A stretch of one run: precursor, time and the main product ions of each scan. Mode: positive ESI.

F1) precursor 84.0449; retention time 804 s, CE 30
53.003:1,55.055:13,56.051:21,56.965:1,71.952:1,84.045:100

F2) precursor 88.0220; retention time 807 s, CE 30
56.051:4,60.082:6,68.050:3,69.071:7,70.066:100,72.999:12

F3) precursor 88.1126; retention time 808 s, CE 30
56.051:5,60.082:6,68.050:3,69.071:3,70.066:100,70.964:3,71.069:2,72.045:2,72.999:12

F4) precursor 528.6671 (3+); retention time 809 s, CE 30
113.060:4,114.091:2,115.075:3,116.072:17,127.076:4,142.124:2,158.118:100,159.122:10,164.984:1,172.822:2,177.281:1,191.573:2,213.038:1,333.087:2,380.246:3,398.253:7,399.258:2,401.698:2,416.268:7,446.276:4,573.380:2,603.391:2,665.436:2

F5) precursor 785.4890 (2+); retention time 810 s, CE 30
113.060:5,114.092:1,115.075:2,116.108:21,117.075:1,127.076:3,129.102:1,140.144:1,142.122:1,158.117:100,159.122:8,210.151:1,380.243:4,398.257:9,399.258:1,416.270:3,446.273:5,555.364:1,591.384:5,592.383:1,603.391:3

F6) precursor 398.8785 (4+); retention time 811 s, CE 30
112.690:2,123.080:4,130.638:2,140.143:100,141.147:9,215.735:2,447.746:3,485.133:3,516.961:2,545.491:11,546.000:9,601.552:16,602.058:12,602.563:3,615.071:4,657.609:11,658.119:11,658.619:3,671.633:3,811.709:2,923.814:3,924.827:3,929.889:2,950.837:9,951.839:6,1035.936:4,1062.955:16,1063.967:11,1064.962:3,1088.961:3,1090.974:4,1175.076:11,1176.107:8,1177.102:3,1202.083:6,1215.878:2

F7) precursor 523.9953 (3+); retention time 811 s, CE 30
113.060:4,116.072:15,127.074:3,129.757:2,140.142:3,152.055:3,158.118:100,159.121:8,197.015:2,398.253:6,416.262:6,506.964:4,555.376:3,573.380:6,591.386:8,603.391:2,1225.627:2,1489.979:2

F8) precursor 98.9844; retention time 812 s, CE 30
55.055:1,69.034:1,70.066:1,71.050:1,71.976:1,83.086:1,92.095:1,98.984:100

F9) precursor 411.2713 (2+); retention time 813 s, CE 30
59.050:2,72.082:5,81.071:2,83.050:100,84.053:5,87.045:2,88.076:1,89.060:1,98.097:8,99.081:2,100.076:2,113.060:5,115.076:5,116.108:17,126.129:3,127.076:4,158.117:65,159.121:5,364.250:1,382.261:2,400.267:2

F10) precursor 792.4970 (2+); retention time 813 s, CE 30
113.060:6,114.091:1,115.075:2,116.107:21,117.111:1,127.076:4,142.122:1,158.117:100,159.121:8,193.124:1,210.148:1,239.128:1,380.243:3,381.247:1,398.258:8,399.258:2,416.267:3,446.279:3,540.357:1,555.376:2,603.391:1,665.436:2

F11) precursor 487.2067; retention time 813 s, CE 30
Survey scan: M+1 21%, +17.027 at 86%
57.034:1,58.066:1,59.050:14,87.045:1,106.065:1,134.097:5,140.144:1,148.039:19,160.076:2,164.035:2,206.082:100,207.084:7

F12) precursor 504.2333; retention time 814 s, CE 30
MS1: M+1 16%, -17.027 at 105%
57.035:1,58.066:1,59.050:11,71.035:1,77.113:1,89.060:2,97.065:2,111.081:1,113.060:1,117.092:1,123.082:2,134.097:4,140.144:1,148.039:11,160.076:1,206.081:100,207.084:7

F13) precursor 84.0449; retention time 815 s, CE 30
53.040:1,55.055:13,56.051:21,71.023:1,71.953:1,84.045:100

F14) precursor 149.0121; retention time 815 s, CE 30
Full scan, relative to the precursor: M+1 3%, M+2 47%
57.083:16,72.933:22,84.960:100

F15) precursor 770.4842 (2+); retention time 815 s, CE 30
113.060:7,114.092:2,115.076:2,116.108:25,117.111:1,127.076:4,129.102:1,142.140:1,155.363:1,156.910:1,158.117:100,159.121:8,186.136:1,260.881:1,271.710:1,362.679:1,367.897:1,380.246:2,398.253:4,416.270:1,444.350:1,446.276:4,555.364:1,574.240:1,591.386:2,603.391:3,604.391:1,886.026:1,1286.794:1,1505.093:1

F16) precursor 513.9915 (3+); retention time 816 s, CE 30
113.060:7,116.108:22,123.082:3,127.076:4,130.960:3,158.117:100,159.121:9,168.720:2,188.516:2,239.016:3,332.235:2,392.866:2,416.262:3,446.276:3,591.386:9,1007.262:3,1339.030:3

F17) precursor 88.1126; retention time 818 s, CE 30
56.051:4,60.082:6,68.050:4,69.071:5,70.066:100,71.069:3,72.999:15

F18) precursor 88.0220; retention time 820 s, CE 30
55.055:2,56.050:6,60.082:6,69.071:7,70.066:100,72.999:11

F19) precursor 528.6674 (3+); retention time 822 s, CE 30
113.060:5,114.091:2,115.076:2,116.108:24,117.075:1,127.076:5,142.122:3,158.117:100,159.122:8,176.129:1,380.246:2,398.261:2,416.265:3,446.280:4,603.391:1,665.428:3

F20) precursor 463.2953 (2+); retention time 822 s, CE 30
71.086:2,71.402:1,72.082:1,81.071:2,83.050:100,84.053:4,85.029:2,89.060:56,90.064:2,97.065:1,98.097:2,99.081:3,101.060:1,109.066:1,115.076:5,116.108:7,124.112:2,125.096:1,127.076:9,142.124:20,143.127:1,149.023:1,156.102:2,158.117:7,246.171:18,247.175:2

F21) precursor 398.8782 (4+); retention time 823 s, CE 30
140.144:100,141.147:8,161.394:2,211.720:2,410.380:3,448.087:3,485.133:4,545.490:11,546.000:5,601.555:14,602.054:12,602.563:5,615.057:6,657.626:6,658.122:9,658.619:3,671.122:5,671.633:2,923.840:3,924.853:3,950.837:7,951.839:6,1035.968:3,1062.951:16,1063.972:11,1089.984:3,1091.009:3,1175.113:9,1176.068:6,1177.102:3,1202.123:5,1203.112:3

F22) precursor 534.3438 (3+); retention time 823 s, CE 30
113.059:5,116.107:20,123.080:3,127.076:5,155.071:5,158.118:100,159.121:7,316.361:3,446.276:7,494.332:3,580.424:4,741.995:4,746.888:4,1129.312:4

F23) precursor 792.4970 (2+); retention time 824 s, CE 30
113.060:5,114.093:1,115.075:2,116.108:23,123.081:1,127.076:4,142.122:2,158.117:100,159.121:6,380.243:2,398.257:3,416.266:2,446.271:5,591.399:1,603.387:2,615.382:1

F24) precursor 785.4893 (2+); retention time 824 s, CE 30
113.060:6,115.075:2,116.108:22,117.074:1,123.080:1,127.076:4,142.122:2,158.117:100,159.122:8,239.128:1,380.246:2,398.257:3,416.270:2,446.272:8,447.279:1,522.343:1,555.364:1,558.367:1,573.380:2,591.393:3,603.386:4

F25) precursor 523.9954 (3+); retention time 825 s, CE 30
113.060:7,114.091:1,115.076:1,116.108:20,127.076:4,140.144:1,142.122:3,158.117:100,159.121:8,380.246:2,383.246:1,398.261:3,416.270:2,434.282:2,446.271:4,447.279:1,506.964:2,573.380:2,591.392:9,592.396:2

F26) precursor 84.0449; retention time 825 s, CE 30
53.003:1,55.055:14,56.050:22,62.078:1,71.953:1,84.045:100

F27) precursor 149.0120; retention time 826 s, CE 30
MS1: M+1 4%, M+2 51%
63.986:17,84.960:100,93.069:17

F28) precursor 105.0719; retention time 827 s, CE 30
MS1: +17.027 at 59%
53.039:5,60.082:30,73.046:50,90.060:10,91.057:100,105.070:29

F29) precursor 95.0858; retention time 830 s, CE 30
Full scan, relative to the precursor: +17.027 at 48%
55.055:10,67.055:75,68.050:12,93.071:14,95.086:100

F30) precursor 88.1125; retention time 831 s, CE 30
56.051:6,60.082:5,69.071:3,70.066:100,70.982:3,72.045:3,72.999:14

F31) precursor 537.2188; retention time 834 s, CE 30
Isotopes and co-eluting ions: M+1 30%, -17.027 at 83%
58.066:5,59.050:19,97.065:3,117.092:4,123.082:3,129.900:3,148.039:8,189.233:3,206.082:99,207.087:6,239.068:100,419.755:3

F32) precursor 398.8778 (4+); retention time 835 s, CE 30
123.080:3,125.095:2,129.055:3,137.098:2,140.143:100,141.147:9,279.215:2,439.120:2,445.659:2,447.746:3,490.281:2,531.439:2,545.492:10,545.988:6,546.497:4,598.418:2,601.553:20,602.057:19,602.563:4,615.057:3,657.611:13,658.122:10,671.122:5,811.709:3,950.830:12,951.839:7,1035.968:3,1062.955:14,1063.974:10,1090.974:3,1175.074:8,1176.107:9,1177.063:4,1202.123:5

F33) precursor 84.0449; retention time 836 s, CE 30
53.040:1,55.055:12,56.051:21,56.965:1,71.953:1,84.045:100

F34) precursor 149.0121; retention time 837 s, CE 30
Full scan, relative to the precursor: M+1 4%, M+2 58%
71.025:60,84.960:100,121.029:83

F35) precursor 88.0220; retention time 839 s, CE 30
55.055:2,56.051:5,60.082:4,68.050:2,69.071:7,70.066:100,72.999:14

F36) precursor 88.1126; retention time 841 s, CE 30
56.051:5,60.082:5,68.050:2,69.071:4,70.066:100,72.045:3,72.999:12

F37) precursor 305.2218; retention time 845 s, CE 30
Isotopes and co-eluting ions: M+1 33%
57.071:49,58.066:2,69.071:2,73.040:1,95.086:2,97.102:1,109.102:2,111.118:5,115.076:1,121.101:2,133.064:17,136.833:1,147.080:2,152.141:1,169.087:2,189.127:100,190.132:4,191.178:2,233.191:2,245.189:69,246.194:5,265.014:1,305.222:73

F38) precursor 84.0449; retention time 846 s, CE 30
55.055:13,56.051:18,70.019:2,71.952:1,84.045:100

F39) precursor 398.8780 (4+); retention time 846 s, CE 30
117.788:2,119.085:12,129.054:4,140.143:100,141.147:9,149.930:2,240.229:4,261.277:2,448.087:3,485.792:4,534.707:3,544.864:3,545.492:11,546.000:5,601.554:11,602.050:13,602.563:5,657.626:11,658.121:13,671.122:6,728.327:3,811.709:4,923.840:4,925.601:3,925.814:3,950.837:11,951.839:5,952.843:4,1062.952:18,1063.974:10,1064.995:6,1088.995:4,1089.984:4,1175.074:8,1176.107:8

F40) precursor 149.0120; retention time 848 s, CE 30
58.888:7,84.960:39,105.034:100,119.872:7,121.029:10

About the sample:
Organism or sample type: Homo sapiens
Acquired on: Agilent 6545 QTOF
Sample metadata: extract: 80% methanol; genotype: KDM2B knockdown (shKDM2B); strain: MDA-MB-231; material: breast cancer cells; chromatography: Reversed phase; Agilent InfityLab Poroshell 120 SB-C18 (100 x 2.1mm, 2.7um)
Study: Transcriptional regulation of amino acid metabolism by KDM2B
